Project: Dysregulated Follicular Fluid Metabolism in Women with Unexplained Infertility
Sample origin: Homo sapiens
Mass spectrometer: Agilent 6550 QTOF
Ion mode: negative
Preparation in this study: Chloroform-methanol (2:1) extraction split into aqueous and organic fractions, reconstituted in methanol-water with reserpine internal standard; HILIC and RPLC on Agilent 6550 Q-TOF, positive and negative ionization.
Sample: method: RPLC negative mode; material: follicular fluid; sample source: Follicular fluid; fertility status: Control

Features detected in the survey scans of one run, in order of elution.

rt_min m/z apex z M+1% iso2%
16.47 205.8333 4.6e3 - - -
16.53 160.8373 1.7e5 1 4 95
16.53 164.8318 5.1e4 - - -
16.59 158.8416 9.3e3 - - -
16.59 848.6201 6.6e3 - - -
16.59 164.9218 6.4e3 - - -
16.59 845.6156 6.2e3 - - -
16.59 394.9892 5.1e3 - - -
16.59 456.9919 4.3e3 - - -
16.66 885.5320 1.2e4 1 51 -
16.66 354.9887 6.7e3 - - -
16.66 416.9893 6.5e3 - - -
16.66 290.9871 6.2e3 - - -
16.66 386.9891 5.7e3 - - -
16.66 636.9966 5.5e3 - - -
16.66 552.9947 5.4e3 - - -
16.66 328.9874 5.3e3 - - -
16.66 332.9882 5.2e3 - - -
16.66 330.9880 5.2e3 - - -
16.66 174.9505 4.9e3 - - -
16.66 420.9918 4.9e3 - - -
16.66 222.9922 4.8e3 - - -
16.66 468.9916 4.8e3 - - -
16.66 626.9968 4.8e3 - - -
16.66 718.9998 4.7e3 - - -
16.66 588.9962 4.7e3 - - -
16.66 200.7992 4.6e3 - - -
16.66 662.9986 4.5e3 - - -
16.66 574.9957 4.4e3 - - -
16.66 642.9984 4.2e3 - - -
16.66 709.0004 4.2e3 - - -
16.66 640.9973 4.2e3 - - -
16.66 707.0010 4.1e3 - - -
16.66 656.9982 3.9e3 - - -
16.76 473.2725 4.8e4 1 29 -
16.76 311.1607 4.0e4 1 19 -
16.76 325.1762 3.8e4 - - -
16.76 180.9842 2.7e4 - - -
16.76 242.9803 2.5e4 - - -
16.76 802.5442 2.3e4 1 48 -
